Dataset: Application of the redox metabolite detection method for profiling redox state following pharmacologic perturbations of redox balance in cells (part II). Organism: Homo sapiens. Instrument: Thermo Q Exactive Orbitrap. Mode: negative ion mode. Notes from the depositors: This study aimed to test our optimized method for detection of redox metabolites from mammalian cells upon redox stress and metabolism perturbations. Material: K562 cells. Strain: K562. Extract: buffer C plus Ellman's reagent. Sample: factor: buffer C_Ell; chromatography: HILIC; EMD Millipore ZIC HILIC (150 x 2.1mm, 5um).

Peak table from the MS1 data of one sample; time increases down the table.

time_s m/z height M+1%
673 178.051 1.3e5 -
676 426.955 1.9e5 -
676 332.063 6.8e4 -
676 185.155 6.4e4 -
678 132.030 8.5e5 -
678 467.045 5.7e5 16
678 155.000 1.5e5 -
678 304.061 7.6e4 7
678 102.056 7.4e4 -
678 489.027 6.4e4 -
678 766.024 6.0e4 -
679 357.000 9.1e5 7
679 254.991 7.3e5 7
680 519.053 4.1e5 18
680 563.115 4.1e5 20
680 152.989 3.2e5 -
680 349.055 2.8e5 12
680 523.058 2.7e5 27
680 378.982 2.2e5 4
680 476.959 1.9e5 -
680 685.115 1.8e5 25
680 197.977 1.5e5 -
680 447.063 1.5e5 14
680 362.998 1.5e5 -
680 151.039 1.2e5 -
680 199.001 1.2e5 -
680 135.036 1.2e5 -
680 129.056 1.1e5 -
680 511.106 9.8e4 23
680 325.066 9.2e4 -
680 130.033 8.4e4 -
680 288.997 6.6e4 -
680 639.014 6.4e4 -
680 429.089 6.1e4 -
680 423.043 6.0e4 -
681 489.077 8.0e5 16
681 373.101 2.6e5 22
681 545.040 1.2e5 20
681 416.954 6.9e4 -
682 445.016 5.2e5 13
682 400.994 1.8e5 11
682 154.975 1.4e5 -
682 372.004 1.0e5 -
682 611.077 6.6e4 -
682 260.041 6.0e4 -
684 370.980 7.8e5 7
684 241.012 6.7e5 10
684 275.089 2.6e5 10
684 338.990 1.3e5 -
684 427.006 8.2e4 -
684 201.136 6.9e4 -
684 482.263 6.7e4 -
685 402.012 2.2e5 9
686 282.963 2.0e5 -
686 241.060 1.6e5 -
686 112.988 1.4e5 -
686 368.060 1.4e5 14
686 361.019 1.3e5 -
686 122.033 8.8e4 -
686 282.953 7.2e4 -
686 766.072 6.2e4 -
688 304.945 1.4e5 -
688 278.052 7.1e4 -
688 353.009 6.8e4 -
689 744.088 5.4e5 30
689 371.539 5.2e5 9
689 440.133 3.3e5 21
689 219.563 2.0e5 22
689 372.041 1.1e5 42
689 206.031 8.3e4 -
689 402.922 8.1e4 -
689 289.068 8.0e4 -
691 263.945 1.6e5 -
693 321.055 1.1e5 30
693 220.900 1.0e5 -
693 206.968 8.3e4 -
693 136.962 6.9e4 -
694 395.024 1.4e5 -
695 121.030 1.0e6 -
695 643.120 2.7e5 30
695 149.009 2.6e5 -
695 158.944 9.3e4 -
697 146.046 2.7e5 -
697 336.888 1.4e5 -
697 434.865 9.5e4 -
697 163.062 8.2e4 -
699 385.063 6.5e4 -
700 166.023 2.7e5 -
700 367.053 2.6e5 -
700 135.971 2.3e5 -
700 465.983 2.1e5 13
700 338.067 1.6e5 -
700 295.886 1.2e5 -
700 297.883 1.1e5 -
700 190.036 9.9e4 -
700 118.005 9.4e4 -
700 161.009 7.3e4 -
700 219.015 7.1e4 -
700 239.140 6.5e4 -
700 122.968 6.4e4 -
